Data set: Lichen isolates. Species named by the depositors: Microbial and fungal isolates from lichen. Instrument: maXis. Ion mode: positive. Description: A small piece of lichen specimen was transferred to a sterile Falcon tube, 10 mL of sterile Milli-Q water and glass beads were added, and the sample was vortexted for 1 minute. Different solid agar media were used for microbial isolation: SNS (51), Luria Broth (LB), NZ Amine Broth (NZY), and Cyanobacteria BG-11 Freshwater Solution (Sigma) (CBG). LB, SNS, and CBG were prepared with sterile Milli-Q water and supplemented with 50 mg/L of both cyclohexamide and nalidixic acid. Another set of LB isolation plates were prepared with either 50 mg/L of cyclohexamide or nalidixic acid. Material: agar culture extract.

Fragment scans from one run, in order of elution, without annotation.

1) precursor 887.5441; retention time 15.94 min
| m/z | rel. int. |
|---|---|
| 146.0514 | 23 |
| 189.0522 | 23 |
| 226.9651 | 28 |
| 251.1709 | 18 |
| 265.9590 | 19 |
| 266.9727 | 21 |
| 299.2642 | 19 |
| 310.8680 | 19 |
| 334.9451 | 17 |
| 362.3789 | 18 |
| 365.1132 | 18 |
| 406.1213 | 23 |
| 518.3410 | 19 |
| 579.7099 | 23 |
| 605.9209 | 20 |
| 645.3436 | 100 |
| 646.3446 | 64 |
| 646.3988 | 26 |
| 647.3474 | 32 |
| 832.1249 | 18 |
| 884.5132 | 18 |
| 885.9069 | 18 |

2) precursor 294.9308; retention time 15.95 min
| m/z | rel. int. |
|---|---|
| 149.0198 | 41 |
| 151.0280 | 57 |
| 156.9865 | 58 |
| 158.9630 | 100 |
| 164.1004 | 68 |
| 208.0363 | 57 |
| 226.9563 | 67 |
| 231.8275 | 48 |
| 234.2187 | 51 |
| 239.1562 | 41 |
| 241.2029 | 62 |
| 257.2516 | 48 |
| 275.1649 | 52 |
| 289.9652 | 56 |

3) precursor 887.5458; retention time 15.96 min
| m/z | rel. int. |
|---|---|
| 174.0450 | 35 |
| 243.2349 | 25 |
| 265.9588 | 34 |
| 290.0294 | 35 |
| 401.9483 | 27 |
| 425.3028 | 27 |
| 430.9200 | 25 |
| 504.7682 | 29 |
| 615.5515 | 25 |
| 645.3380 | 100 |
| 646.3421 | 74 |
| 647.3705 | 25 |
| 648.3497 | 25 |
| 651.2896 | 35 |
| 651.5842 | 29 |
| 726.5256 | 31 |
| 726.5632 | 37 |
| 752.3305 | 28 |
| 785.2979 | 34 |
| 816.7751 | 32 |
| 849.0099 | 33 |
| 884.6110 | 31 |

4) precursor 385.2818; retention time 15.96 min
| m/z | rel. int. |
|---|---|
| 166.9092 | 100 |
| 173.0801 | 83 |
| 262.2197 | 81 |

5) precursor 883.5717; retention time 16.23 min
| m/z | rel. int. |
|---|---|
| 158.9666 | 19 |
| 165.1629 | 19 |
| 173.1746 | 25 |
| 180.9983 | 18 |
| 221.9230 | 21 |
| 300.2487 | 19 |
| 404.9113 | 22 |
| 434.7552 | 20 |
| 444.3066 | 18 |
| 479.2051 | 18 |
| 524.4838 | 16 |
| 525.8272 | 18 |
| 559.8896 | 16 |
| 631.3011 | 17 |
| 631.3478 | 21 |
| 645.3457 | 100 |
| 646.3220 | 36 |
| 647.2587 | 17 |
| 683.1851 | 19 |
| 685.1374 | 17 |
| 861.6078 | 17 |
| 881.5628 | 25 |

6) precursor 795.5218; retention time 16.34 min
| m/z | rel. int. |
|---|---|
| 150.8575 | 98 |
| 189.1640 | 90 |
| 226.9514 | 86 |
| 273.2166 | 90 |
| 319.9161 | 72 |
| 333.9435 | 80 |
| 362.9283 | 96 |
| 401.9398 | 76 |
| 411.1257 | 88 |
| 481.1970 | 90 |
| 531.7849 | 78 |
| 537.5054 | 74 |
| 594.8007 | 70 |
| 639.7690 | 74 |
| 651.8222 | 78 |
| 657.8833 | 88 |
| 706.2124 | 100 |
| 725.2269 | 96 |
| 791.5850 | 78 |
| 793.2595 | 76 |

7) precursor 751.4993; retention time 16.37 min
| m/z | rel. int. |
|---|---|
| 109.1021 | 51 |
| 146.9813 | 45 |
| 237.1489 | 49 |
| 263.0908 | 58 |
| 364.9408 | 55 |
| 375.9234 | 53 |
| 382.0532 | 44 |
| 394.2245 | 49 |
| 401.9245 | 72 |
| 418.3738 | 44 |
| 423.9289 | 46 |
| 427.2754 | 42 |
| 473.1413 | 46 |
| 549.2211 | 45 |
| 571.4906 | 100 |
| 626.5234 | 48 |
| 681.3801 | 48 |
| 709.3575 | 46 |
| 737.5709 | 48 |
| 748.4777 | 76 |
| 748.5503 | 52 |
| 749.5000 | 51 |

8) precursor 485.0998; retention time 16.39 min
| m/z | rel. int. |
|---|---|
| 247.1806 | 53 |
| 283.1323 | 47 |
| 311.0327 | 43 |
| 311.2504 | 53 |
| 339.8109 | 50 |
| 343.3239 | 42 |
| 346.8030 | 43 |
| 363.2355 | 50 |
| 371.0842 | 50 |
| 375.0632 | 47 |
| 419.2821 | 46 |
| 429.1452 | 49 |
| 429.8011 | 46 |
| 438.9437 | 49 |
| 441.2945 | 100 |
| 454.0162 | 53 |
| 466.3340 | 62 |
| 482.3159 | 49 |
| 482.4514 | 77 |
| 482.7971 | 53 |
| 483.1949 | 44 |
| 483.2940 | 73 |

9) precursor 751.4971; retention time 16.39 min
| m/z | rel. int. |
|---|---|
| 120.9631 | 81 |
| 322.2490 | 76 |
| 338.6744 | 87 |
| 352.8374 | 68 |
| 432.8600 | 78 |
| 433.2617 | 67 |
| 441.3112 | 70 |
| 467.2672 | 100 |
| 549.4868 | 100 |
| 550.5010 | 94 |
| 564.5230 | 74 |
| 617.1674 | 89 |
| 617.4789 | 76 |
| 631.7151 | 74 |
| 642.8193 | 72 |
| 649.5687 | 83 |
| 658.6501 | 85 |
| 668.5200 | 76 |
| 676.6809 | 80 |
| 684.6102 | 76 |
| 744.6851 | 70 |
| 749.5924 | 68 |

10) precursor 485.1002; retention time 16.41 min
| m/z | rel. int. |
|---|---|
| 115.0733 | 65 |
| 132.1033 | 69 |
| 145.1073 | 57 |
| 158.9574 | 77 |
| 177.1041 | 67 |
| 225.0526 | 64 |
| 245.0913 | 55 |
| 246.1269 | 76 |
| 265.9260 | 53 |
| 329.9328 | 84 |
| 330.8083 | 59 |
| 388.3771 | 75 |
| 393.4339 | 56 |
| 403.1178 | 53 |
| 417.9051 | 72 |
| 431.9571 | 61 |
| 433.0665 | 55 |
| 465.2466 | 57 |
| 470.4040 | 71 |
| 478.9466 | 57 |
| 482.2895 | 100 |
| 483.3890 | 75 |

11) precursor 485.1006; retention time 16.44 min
| m/z | rel. int. |
|---|---|
| 179.8693 | 71 |
| 264.9354 | 89 |
| 292.9273 | 71 |
| 314.2560 | 70 |
| 360.3686 | 71 |
| 369.4135 | 79 |
| 370.9146 | 95 |
| 373.6989 | 71 |
| 395.9720 | 73 |
| 419.0813 | 86 |
| 423.7269 | 84 |
| 432.8796 | 70 |
| 441.0677 | 83 |
| 447.2338 | 79 |
| 450.3540 | 87 |
| 465.4091 | 84 |
| 467.2401 | 71 |
| 475.8019 | 71 |
| 481.2837 | 90 |
| 482.2404 | 70 |
| 482.2919 | 100 |
| 483.3249 | 76 |

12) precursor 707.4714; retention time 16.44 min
| m/z | rel. int. |
|---|---|
| 149.1290 | 67 |
| 213.0518 | 75 |
| 227.9670 | 100 |
| 238.9263 | 92 |
| 316.2134 | 63 |
| 329.8457 | 75 |
| 351.8838 | 77 |
| 355.2746 | 75 |
| 379.9193 | 73 |
| 395.1764 | 72 |
| 414.2183 | 72 |
| 427.2537 | 67 |
| 438.2756 | 65 |
| 439.7811 | 70 |
| 563.4941 | 83 |
| 564.3561 | 80 |
| 564.4949 | 82 |
| 565.5125 | 70 |
| 575.0021 | 65 |
| 579.4301 | 77 |
| 580.1058 | 63 |
| 657.1526 | 63 |

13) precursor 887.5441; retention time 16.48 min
| m/z | rel. int. |
|---|---|
| 145.0617 | 25 |
| 226.9485 | 80 |
| 285.0373 | 27 |
| 367.1220 | 27 |
| 409.8552 | 27 |
| 553.5056 | 28 |
| 631.3189 | 100 |
| 632.3845 | 27 |
| 645.3417 | 85 |
| 646.3430 | 66 |
| 659.3560 | 40 |
| 660.0800 | 25 |
| 723.3410 | 25 |
| 732.6262 | 28 |
| 744.8032 | 25 |
| 748.7030 | 25 |
| 760.0958 | 27 |
| 763.4358 | 27 |
| 802.3102 | 29 |
| 826.2778 | 26 |
| 883.6304 | 28 |
| 884.5671 | 32 |

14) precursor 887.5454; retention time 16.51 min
| m/z | rel. int. |
|---|---|
| 275.7592 | 29 |
| 362.9281 | 56 |
| 446.3933 | 37 |
| 482.7398 | 30 |
| 525.5888 | 34 |
| 548.8010 | 42 |
| 631.3110 | 100 |
| 645.3419 | 70 |
| 646.3432 | 46 |
| 647.3536 | 30 |
| 659.3762 | 83 |
| 660.3645 | 41 |
| 696.9870 | 28 |
| 703.0430 | 29 |
| 706.7897 | 29 |
| 708.7383 | 32 |
| 715.2282 | 37 |
| 764.7958 | 30 |
| 810.1329 | 30 |
| 874.1482 | 29 |
| 883.8533 | 33 |
| 884.6216 | 32 |

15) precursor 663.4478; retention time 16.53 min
| m/z | rel. int. |
|---|---|
| 117.0915 | 47 |
| 195.8081 | 65 |
| 221.1466 | 51 |
| 226.9530 | 69 |
| 271.2204 | 51 |
| 311.0012 | 58 |
| 362.9291 | 97 |
| 374.2973 | 90 |
| 375.2920 | 85 |
| 383.1472 | 49 |
| 430.9160 | 59 |
| 494.0268 | 49 |
| 523.4649 | 100 |
| 558.8156 | 47 |
| 567.8716 | 51 |
| 570.9683 | 52 |
| 598.4167 | 47 |
| 622.1122 | 50 |
| 655.8438 | 50 |
| 659.5190 | 60 |
| 661.0226 | 55 |
| 661.4249 | 51 |

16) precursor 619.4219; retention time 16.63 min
| m/z | rel. int. |
|---|---|
| 150.1324 | 58 |
| 226.9498 | 100 |
| 273.1707 | 55 |
| 315.7222 | 70 |
| 366.2191 | 58 |
| 402.2832 | 55 |
| 417.2221 | 61 |
| 441.3151 | 58 |
| 464.9335 | 54 |
| 471.2507 | 63 |
| 487.1271 | 55 |
| 490.2555 | 59 |
| 514.0127 | 69 |
| 520.3360 | 82 |
| 534.1700 | 63 |
| 548.8521 | 59 |
| 574.0108 | 59 |
| 576.2590 | 54 |
| 578.1478 | 68 |
| 590.1839 | 72 |
| 617.5197 | 86 |
| 617.5881 | 86 |

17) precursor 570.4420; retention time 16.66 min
| m/z | rel. int. |
|---|---|
| 90.9824 | 60 |
| 133.0888 | 59 |
| 177.1065 | 55 |
| 226.9491 | 62 |
| 254.1856 | 43 |
| 265.1476 | 44 |
| 271.2691 | 56 |
| 362.9233 | 65 |
| 369.1271 | 50 |
| 375.2555 | 63 |
| 443.0015 | 61 |
| 465.4140 | 44 |
| 500.8223 | 45 |
| 526.7206 | 43 |
| 553.4305 | 45 |
| 554.4244 | 100 |
| 567.3443 | 45 |

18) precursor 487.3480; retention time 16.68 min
| m/z | rel. int. |
|---|---|
| 142.1521 | 60 |
| 173.0565 | 89 |
| 217.1864 | 60 |
| 249.1089 | 78 |
| 256.1572 | 60 |
| 266.1212 | 81 |
| 349.1756 | 56 |
| 379.2689 | 57 |
| 387.0688 | 84 |
| 429.2938 | 60 |
| 473.3275 | 65 |
| 485.0974 | 100 |
| 485.3457 | 62 |

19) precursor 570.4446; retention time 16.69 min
| m/z | rel. int. |
|---|---|
| 129.9913 | 63 |
| 133.0844 | 62 |
| 159.9656 | 49 |
| 181.0972 | 53 |
| 192.1075 | 47 |
| 226.9560 | 79 |
| 301.8936 | 51 |
| 353.0432 | 60 |
| 354.2147 | 56 |
| 362.9232 | 58 |
| 399.3071 | 51 |
| 439.1481 | 62 |
| 529.2551 | 51 |
| 531.5792 | 47 |
| 533.3290 | 69 |
| 533.8531 | 63 |
| 534.3453 | 52 |
| 553.4365 | 100 |
| 554.4183 | 65 |
| 555.4377 | 49 |
| 567.4590 | 47 |
| 570.4507 | 89 |

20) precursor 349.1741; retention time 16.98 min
| m/z | rel. int. |
|---|---|
| 99.0085 | 73 |
| 129.9373 | 69 |
| 205.2501 | 66 |
| 221.8789 | 55 |
| 249.1788 | 62 |
| 252.8240 | 56 |
| 279.2316 | 66 |
| 311.0337 | 49 |
| 331.2661 | 51 |
| 335.2968 | 68 |
| 336.0396 | 58 |
| 338.9099 | 54 |
| 346.8411 | 79 |
| 347.1870 | 100 |
| 347.2564 | 73 |

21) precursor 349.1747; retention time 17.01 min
| m/z | rel. int. |
|---|---|
| 120.0804 | 61 |
| 143.9566 | 54 |
| 162.0872 | 54 |
| 174.9365 | 52 |
| 177.0965 | 59 |
| 203.1234 | 72 |
| 248.1801 | 51 |
| 261.1413 | 75 |
| 276.1199 | 54 |
| 305.1950 | 49 |
| 309.1893 | 54 |
| 331.2400 | 68 |
| 333.2644 | 58 |
| 335.1929 | 59 |
| 335.2221 | 52 |
| 335.2909 | 100 |
| 339.7818 | 62 |
| 346.3327 | 49 |

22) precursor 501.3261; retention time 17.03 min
| m/z | rel. int. |
|---|---|
| 85.1022 | 43 |
| 158.9641 | 38 |
| 162.9498 | 38 |
| 166.0873 | 55 |
| 174.9705 | 49 |
| 212.1269 | 38 |
| 226.9502 | 100 |
| 294.9374 | 38 |
| 317.8265 | 39 |
| 320.8552 | 66 |
| 362.9257 | 98 |
| 377.2480 | 44 |
| 412.4468 | 46 |
| 436.9381 | 46 |
| 451.8008 | 38 |
| 460.3337 | 54 |
| 467.2824 | 42 |
| 495.1763 | 45 |
| 498.3004 | 46 |
| 499.1271 | 70 |
| 499.3176 | 45 |
| 499.4296 | 46 |

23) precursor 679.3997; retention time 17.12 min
| m/z | rel. int. |
|---|---|
| 117.0871 | 45 |
| 265.9588 | 34 |
| 360.1429 | 38 |
| 382.0143 | 39 |
| 403.2782 | 36 |
| 460.0115 | 41 |
| 490.8201 | 50 |
| 502.3073 | 45 |
| 507.4459 | 40 |
| 535.4578 | 40 |
| 537.4828 | 41 |
| 559.4272 | 36 |
| 561.3826 | 38 |
| 591.8925 | 41 |
| 614.3522 | 39 |
| 618.5725 | 40 |
| 625.3879 | 36 |
| 626.8372 | 42 |
| 629.9206 | 39 |
| 649.7311 | 37 |
| 659.6569 | 37 |
| 677.4405 | 100 |

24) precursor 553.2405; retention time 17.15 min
| m/z | rel. int. |
|---|---|
| 102.0857 | 27 |
| 149.0226 | 40 |
| 162.9322 | 40 |
| 173.0829 | 41 |
| 184.2096 | 27 |
| 216.9813 | 31 |
| 226.9532 | 26 |
| 271.9455 | 33 |
| 352.8901 | 27 |
| 417.3082 | 40 |
| 417.8939 | 27 |
| 420.1899 | 27 |
| 432.0036 | 37 |
| 455.3281 | 37 |
| 507.4778 | 29 |
| 513.2963 | 34 |
| 517.0098 | 46 |
| 539.4233 | 28 |
| 544.6411 | 29 |
| 550.6077 | 28 |
| 551.3499 | 40 |
| 551.5137 | 100 |

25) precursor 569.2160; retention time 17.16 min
| m/z | rel. int. |
|---|---|
| 145.9576 | 48 |
| 158.9664 | 100 |
| 226.9481 | 73 |
| 278.1611 | 48 |
| 287.1860 | 50 |
| 294.9363 | 31 |
| 301.1335 | 36 |
| 355.1783 | 36 |
| 362.9312 | 53 |
| 363.9364 | 24 |
| 420.0287 | 46 |
| 430.9251 | 38 |
| 497.3018 | 34 |
| 533.3616 | 36 |
| 539.5066 | 37 |
| 565.7349 | 38 |
| 566.6300 | 37 |
| 567.4215 | 41 |

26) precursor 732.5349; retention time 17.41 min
| m/z | rel. int. |
|---|---|
| 124.9978 | 26 |
| 184.0737 | 100 |
| 185.0803 | 26 |
| 186.0700 | 23 |
| 238.2260 | 24 |
| 311.2645 | 23 |
| 321.8776 | 26 |
| 349.9348 | 24 |
| 375.2368 | 27 |
| 380.9569 | 26 |
| 441.3306 | 24 |
| 531.3819 | 23 |
| 549.4877 | 53 |
| 587.3834 | 25 |
| 589.3386 | 24 |
| 661.7853 | 26 |
| 673.2734 | 25 |
| 693.6600 | 24 |
| 728.5498 | 57 |
| 729.3290 | 24 |
| 729.4859 | 25 |
| 730.5228 | 25 |

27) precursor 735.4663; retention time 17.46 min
| m/z | rel. int. |
|---|---|
| 123.1200 | 25 |
| 158.9626 | 27 |
| 164.0084 | 28 |
| 174.9336 | 24 |
| 184.0765 | 100 |
| 226.9514 | 44 |
| 308.9335 | 25 |
| 324.1417 | 34 |
| 373.2842 | 23 |
| 401.2102 | 25 |
| 406.8628 | 23 |
| 441.3069 | 35 |
| 478.2460 | 26 |
| 498.9136 | 23 |
| 543.1781 | 23 |
| 549.4813 | 56 |
| 550.4955 | 51 |
| 551.7049 | 33 |
| 605.5969 | 27 |
| 692.9886 | 23 |
| 732.5531 | 41 |
| 733.5816 | 31 |

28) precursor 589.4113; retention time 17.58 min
| m/z | rel. int. |
|---|---|
| 62.0126 | 23 |
| 173.0784 | 100 |
| 203.1249 | 18 |
| 213.1167 | 16 |
| 226.9380 | 22 |
| 229.1381 | 16 |
| 259.3014 | 19 |
| 296.9788 | 16 |
| 352.2545 | 16 |
| 376.1974 | 18 |
| 385.1734 | 20 |
| 423.2980 | 18 |
| 452.2834 | 21 |
| 454.8607 | 17 |
| 485.7009 | 20 |
| 501.4379 | 16 |
| 518.6716 | 22 |
| 520.4274 | 17 |
| 521.1683 | 16 |
| 555.9444 | 16 |
| 587.4540 | 18 |
| 587.5449 | 32 |

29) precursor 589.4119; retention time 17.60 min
| m/z | rel. int. |
|---|---|
| 173.0771 | 100 |
| 174.0762 | 21 |
| 175.0891 | 21 |
| 186.1351 | 30 |
| 212.0980 | 22 |
| 217.0867 | 19 |
| 220.9512 | 18 |
| 226.9547 | 23 |
| 237.2194 | 23 |
| 315.0897 | 22 |
| 376.3132 | 19 |
| 439.2774 | 19 |
| 454.9329 | 22 |
| 479.2741 | 21 |
| 483.0113 | 25 |
| 518.9255 | 19 |
| 526.0090 | 20 |
| 537.2755 | 21 |
| 572.9675 | 19 |
| 585.3783 | 24 |
| 587.3707 | 36 |
| 587.5473 | 19 |

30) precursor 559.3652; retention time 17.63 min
| m/z | rel. int. |
|---|---|
| 139.0673 | 47 |
| 163.0006 | 80 |
| 181.9338 | 53 |
| 222.0680 | 62 |
| 265.9523 | 62 |
| 285.9223 | 53 |
| 292.0328 | 57 |
| 336.3890 | 69 |
| 352.8972 | 93 |
| 389.8539 | 47 |
| 452.3976 | 50 |
| 495.1776 | 70 |
| 513.3837 | 42 |
| 518.1549 | 47 |
| 541.3414 | 85 |
| 556.8128 | 47 |
| 557.4036 | 100 |
